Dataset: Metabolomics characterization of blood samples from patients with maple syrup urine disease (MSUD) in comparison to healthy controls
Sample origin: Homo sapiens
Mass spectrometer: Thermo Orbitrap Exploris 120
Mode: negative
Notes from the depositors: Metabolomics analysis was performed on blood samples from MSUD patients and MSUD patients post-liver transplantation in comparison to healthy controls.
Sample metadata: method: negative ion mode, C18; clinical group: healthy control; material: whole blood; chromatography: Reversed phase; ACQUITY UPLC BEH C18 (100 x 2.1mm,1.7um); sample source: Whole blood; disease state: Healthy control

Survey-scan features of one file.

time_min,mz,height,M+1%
2.43,646.188,5.2e4,-
2.43,600.504,5.0e4,-
2.43,623.337,5.0e4,-
2.43,327.291,1.5e5,-
2.43,273.979,9.0e4,-
2.43,812.545,7.5e4,-
2.43,173.082,6.5e4,-
2.43,776.600,6.3e4,-
2.43,651.340,6.1e4,-
2.43,295.264,5.9e4,-
2.43,778.595,5.8e4,-
2.43,116.921,5.2e4,-
2.43,369.301,5.0e4,-
2.44,841.580,3.1e5,-
2.44,708.598,1.5e5,-
2.44,390.268,1.3e5,-
2.44,519.406,1.2e5,-
2.44,118.036,1.1e5,-
2.44,640.347,5.1e4,-
2.44,214.019,1.6e5,-
2.44,235.979,1.1e5,-
2.44,68.002,7.2e4,-
2.44,115.040,5.7e4,-
2.44,171.028,5.5e4,-
2.44,381.260,5.2e4,-
2.45,78.919,7.2e5,-
2.45,538.352,2.6e5,33
2.45,493.390,1.9e5,-
2.45,473.364,1.4e5,39
2.45,397.332,8.7e4,-
2.45,367.244,8.4e4,-
2.45,789.444,8.1e4,-
2.45,317.977,7.8e4,-
2.45,90.028,7.6e4,-
2.45,250.145,7.4e4,-
2.45,565.447,6.0e4,-
2.45,316.979,5.7e4,-
2.45,607.381,5.2e4,-
2.45,749.582,4.9e4,-
2.45,508.282,2.5e5,-
2.45,482.254,1.5e5,-
2.45,457.317,1.2e5,-
2.45,301.217,7.1e4,-
2.45,678.604,6.4e4,-
2.46,654.363,1.1e5,-
2.46,546.281,6.4e4,-
2.46,203.946,6.3e4,-
2.46,177.038,6.0e4,-
2.46,740.472,5.9e4,-
2.46,950.610,5.4e4,-
2.46,722.485,5.3e4,-
2.46,285.207,4.8e4,-
2.46,293.139,4.8e4,-
2.46,826.560,1.4e5,-
2.46,393.301,9.3e4,-
2.46,355.322,5.3e4,-
2.46,417.322,5.2e4,-
2.46,80.002,8.9e4,-
2.46,395.266,6.0e4,-
2.46,185.082,4.4e4,-
2.47,411.273,1.0e5,-
2.47,394.333,8.4e4,-
2.47,602.428,7.5e4,-
2.47,279.246,1.5e5,-
2.47,413.267,7.4e4,-
2.47,786.470,7.2e4,59
2.47,494.393,6.7e4,-
2.47,290.115,6.4e4,-
2.47,435.315,5.8e4,-
2.47,680.575,5.5e4,-
2.47,410.277,5.3e4,-
2.48,704.620,3.4e5,-
2.48,745.550,3.3e5,48
2.48,707.595,2.8e5,-
2.48,174.002,9.0e4,-
2.48,650.367,6.5e4,-
2.48,849.546,6.3e4,-
2.48,407.309,6.1e4,-
2.48,804.612,5.8e4,-
2.48,355.285,5.6e4,-
2.48,169.087,5.3e4,-
2.48,520.351,5.0e4,-
2.48,232.047,4.7e4,-
2.48,568.362,5.8e5,38
2.48,709.611,9.4e4,-
2.48,81.506,6.9e4,-
2.48,507.371,6.6e4,-
2.48,237.975,6.5e4,-
2.48,171.139,6.4e4,-
2.48,692.620,6.0e4,-
2.48,85.029,6.0e4,-
2.48,345.282,5.5e4,-
2.48,200.859,5.3e4,-
2.48,752.557,5.0e4,-
2.49,719.535,3.7e5,-
2.49,721.482,8.9e4,-
2.49,196.025,6.2e4,-
2.49,142.925,5.9e4,-
2.49,168.030,4.9e4,-
2.49,342.247,1.2e5,-
2.49,466.294,7.9e4,-
2.49,367.358,5.2e4,-
2.49,68.002,4.7e4,-
2.50,508.350,1.1e5,-
2.50,151.023,8.6e4,-
2.50,84.397,5.7e4,-
2.50,395.267,5.7e4,-
2.50,293.249,1.3e5,-
2.50,690.604,1.3e5,-
2.50,421.299,1.2e5,-
2.50,465.324,6.2e4,-
2.50,114.949,4.7e4,-
2.50,851.564,1.5e5,-
2.50,358.296,1.3e5,-
2.50,133.031,1.3e5,-
2.50,698.287,1.2e5,-
2.50,767.243,9.7e4,-
2.50,145.027,7.6e4,-
2.50,129.056,6.3e4,-
2.50,421.280,5.6e4,-
2.50,354.310,4.6e4,-
2.51,407.317,3.8e5,-
2.51,388.293,6.6e4,-
2.51,450.367,6.1e4,-
2.51,199.170,5.5e4,-
2.51,205.014,5.2e4,-
2.51,540.367,4.8e5,30
2.51,566.383,3.4e5,37
2.51,357.280,9.4e4,-
2.51,526.351,9.3e4,-
2.51,552.367,6.9e4,-
2.51,173.082,6.4e4,-
2.51,114.936,4.8e4,-
2.52,439.380,8.6e4,-
2.52,369.301,6.0e4,-
2.52,488.315,4.6e4,-
2.52,438.299,2.3e5,-
2.52,375.274,2.2e5,-
2.52,473.283,1.7e5,-
2.52,408.320,1.2e5,-
2.52,285.271,1.2e5,-
2.52,450.315,5.3e4,-
2.52,181.072,5.3e4,-
2.53,601.523,4.8e5,-
2.53,256.227,4.0e5,-
2.53,815.565,2.5e5,20
2.53,784.514,1.5e5,-
2.53,758.535,1.1e5,-
2.53,539.505,1.1e5,-
2.53,587.508,6.2e5,35
2.53,323.221,5.9e5,22
2.53,432.192,3.9e5,-
2.53,627.414,2.9e5,-
2.53,792.555,2.8e5,-
2.53,701.594,1.9e5,52
2.53,119.035,1.5e5,-
2.53,696.469,1.5e5,-
2.53,612.529,1.3e5,-
2.53,665.355,1.2e5,-
2.53,165.019,7.7e4,-
2.53,763.545,7.7e4,-
2.54,256.233,6.7e5,-
2.54,431.195,4.2e5,-
2.54,340.211,2.6e5,-
2.54,739.512,1.8e5,-
2.54,659.548,1.7e5,-
2.54,433.190,1.6e5,-
2.54,143.991,1.4e5,-
2.54,695.312,1.1e5,-
2.54,219.028,1.0e5,-
2.54,533.455,7.4e5,32
2.54,381.174,7.2e5,-
2.54,486.380,5.2e5,36
2.54,315.254,4.1e5,-
2.54,419.239,2.5e5,-
2.54,313.079,2.3e5,-
2.54,411.348,1.9e5,-
2.54,464.315,1.9e5,-
2.54,501.395,1.6e5,-
2.54,867.551,1.4e5,-
2.54,384.312,1.3e5,-
2.54,828.503,1.3e5,-
2.54,549.429,1.2e5,-
2.54,405.223,1.0e5,-
2.54,567.463,9.6e4,-
2.55,559.471,7.5e5,29
2.55,174.951,4.9e5,-
2.55,613.523,4.4e5,37
2.55,341.270,3.8e5,-
2.55,316.254,3.5e5,-
2.55,258.240,3.1e5,-
2.55,628.414,2.7e5,-
2.55,695.466,2.6e5,-
2.55,653.430,2.0e5,-
2.55,70.312,1.9e5,-
2.55,70.563,1.9e5,-
2.55,602.527,1.7e5,-
2.55,764.601,1.4e5,-
2.55,218.958,1.1e5,-
2.55,146.966,6.1e5,-
2.55,379.226,4.2e5,33
2.55,738.508,3.9e5,-
2.55,627.539,3.8e5,42
2.55,585.487,3.2e5,-
2.55,850.560,2.7e5,-
2.55,573.453,2.0e5,-
2.55,293.176,1.8e5,-
2.55,909.550,1.3e5,-
2.55,211.134,1.0e5,-
2.55,327.254,7.0e5,29
2.55,349.236,4.1e5,-
2.55,611.526,3.2e5,-
2.55,366.226,3.1e5,-
2.55,401.289,2.7e5,-
2.55,403.264,2.7e5,-
2.55,736.527,2.0e5,-
2.55,354.213,2.0e5,-
2.55,475.379,1.7e5,-
2.55,137.036,1.6e5,-
2.55,115.021,1.6e5,-
2.55,161.022,1.5e5,-
2.55,218.031,1.2e5,-
2.55,365.210,1.1e5,-
2.55,123.902,8.0e4,-
2.56,814.561,3.9e5,-
2.56,242.176,2.1e5,-
2.56,458.208,1.9e5,-
2.56,763.597,1.7e5,-
2.56,457.211,1.5e5,-
2.56,445.255,1.3e5,-
2.56,685.563,1.2e5,-
2.56,720.538,1.1e5,-
2.56,282.244,3.0e5,-
2.56,596.334,2.2e5,-
2.56,741.583,1.8e5,-
2.56,585.510,1.6e5,-
2.56,450.299,1.4e5,-
2.56,762.541,1.3e5,-
2.56,173.955,1.2e5,-
2.56,85.171,1.1e5,-
2.57,789.527,5.7e5,27
2.57,389.291,5.7e5,-
2.57,255.247,5.0e5,-
2.57,425.364,2.3e5,-
2.57,449.364,2.0e5,-
2.57,715.567,1.8e5,69
2.57,350.240,1.2e5,-
2.57,359.265,9.0e4,-
2.57,120.032,3.9e5,-
2.57,482.254,1.6e5,-
2.57,385.280,1.5e5,-
2.57,637.541,1.4e5,-
2.58,778.596,3.9e5,49
2.58,586.356,2.1e5,-
2.58,255.207,1.7e5,-
2.58,812.508,1.6e5,-
2.58,393.285,1.3e5,-
2.58,521.421,1.2e5,-
2.58,173.082,1.2e5,-
2.58,255.250,4.0e5,-
2.58,281.268,2.9e5,-
2.58,804.612,2.7e5,48
2.58,281.227,2.6e5,-
2.58,712.492,2.0e5,-
2.58,236.977,7.6e4,-
2.59,147.959,2.6e5,-
2.59,508.341,2.3e5,-
2.59,585.386,1.4e5,-
2.59,874.509,1.3e5,-
2.59,654.308,1.3e5,-
2.59,380.257,1.1e5,-
2.59,219.028,1.1e5,-
2.59,493.354,9.6e4,-
2.59,497.167,8.6e4,-
2.59,873.698,8.2e4,-
2.59,173.046,8.0e4,-
2.59,156.945,7.3e4,-
2.59,585.352,5.2e5,-
2.59,776.557,2.4e5,-
2.59,342.270,2.1e5,-
2.59,87.009,1.2e5,-
2.59,496.409,1.2e5,-
2.59,659.548,1.1e5,-
2.59,299.259,9.8e4,-
2.59,450.367,6.6e4,-
2.59,232.047,5.8e4,-
2.59,558.333,1.9e5,-
2.59,775.596,1.5e5,-
2.59,284.259,1.4e5,-
2.59,867.589,8.6e4,-
2.60,584.384,6.9e5,-
2.60,203.035,4.1e5,-
2.60,267.233,2.8e5,-
2.60,786.493,1.3e5,-
2.60,121.030,1.1e5,-
2.60,830.518,9.6e4,-
2.60,396.218,6.9e4,-
2.60,351.291,5.5e4,-
2.60,664.381,3.6e5,36
2.60,875.536,1.1e5,-
2.60,378.277,1.1e5,-
2.60,608.394,1.1e5,-
2.60,713.496,1.1e5,-
2.60,203.087,8.0e4,-
2.60,238.969,7.6e4,-
2.61,839.564,9.8e4,-
2.61,793.558,8.4e4,-
2.61,682.292,6.9e4,-
2.61,750.510,5.5e4,-
2.61,217.035,5.3e4,-
2.61,202.038,3.3e5,-
2.61,495.406,3.0e5,-
2.61,333.280,2.7e5,-
2.61,679.317,1.4e5,-
2.61,844.510,8.4e4,-
2.61,185.118,7.6e4,-
2.62,741.583,1.6e5,-
2.62,84.724,1.1e5,-
2.62,128.960,8.2e4,-
2.62,235.979,7.5e4,-
2.62,810.492,5.8e4,-
2.62,716.571,1.6e5,-
2.62,596.526,9.1e4,-
2.62,221.082,8.5e4,-
2.62,431.139,8.1e4,-
2.62,707.639,6.6e4,-
2.62,393.294,6.6e4,-
2.62,403.306,5.5e4,-
2.63,433.333,1.2e5,-
2.63,327.291,9.0e4,-
2.63,334.283,7.8e4,-
2.63,118.036,7.0e4,-
2.63,218.958,6.4e4,-
2.63,174.955,6.0e4,-
2.63,505.332,1.7e5,35
2.63,784.513,1.3e5,46
2.63,361.296,1.2e5,-
2.63,451.343,9.6e4,-
2.63,235.979,9.3e4,-
2.63,421.369,7.3e4,-
2.63,173.118,7.2e4,-
2.63,493.390,6.6e4,-
2.63,112.052,5.2e4,-
2.63,381.337,4.4e4,-
2.64,227.015,9.9e4,-
2.64,658.491,9.1e4,-
2.64,421.299,9.0e4,-
2.64,227.074,4.9e4,-
2.64,255.225,5.9e5,-
2.64,104.021,5.9e5,-
2.64,635.073,1.1e5,-
2.64,679.608,5.3e4,-
2.64,328.258,5.1e4,-
2.64,343.285,4.7e4,-
2.64,595.495,7.2e5,46
2.64,255.226,4.1e5,-
2.64,281.240,3.7e5,-
2.64,71.014,9.6e4,-
2.64,863.565,7.6e4,-
2.64,131.948,6.2e4,-
2.64,143.021,5.3e4,-
2.64,116.072,4.9e4,-
2.64,163.038,4.8e4,-
2.65,165.040,7.4e4,-
2.65,594.378,5.1e4,-
2.65,441.395,9.4e4,-
2.65,247.042,6.2e4,-
2.65,246.045,5.9e4,-
2.65,135.895,5.6e4,-
2.65,219.029,5.5e4,-
2.65,860.543,4.9e4,-
2.65,381.229,4.8e4,-
2.65,691.607,4.3e4,-
2.66,359.296,4.2e5,27
2.66,890.522,6.8e4,-
2.66,171.066,6.6e4,-
2.66,748.520,5.9e4,-
2.66,442.399,4.9e4,-
2.66,99.926,4.7e4,-
2.66,339.327,6.3e4,-
2.66,241.181,5.1e4,-
2.66,404.268,4.4e4,-
2.67,752.550,1.9e5,-
2.67,886.579,1.2e5,-
2.67,355.285,9.8e4,-
2.67,351.252,7.2e4,-
2.67,441.250,7.0e4,-
2.67,341.306,5.9e4,-
2.67,773.532,4.6e4,-
2.67,858.514,1.2e5,-
2.67,115.040,5.7e4,-
2.67,121.031,5.0e4,-
2.68,861.502,1.0e5,68
2.68,659.494,5.0e4,-
2.68,248.582,4.3e4,-
2.68,845.507,6.7e5,50
2.68,90.955,3.5e5,-
2.68,479.374,2.8e5,33
2.68,577.375,9.9e4,-
2.68,772.529,9.5e4,-
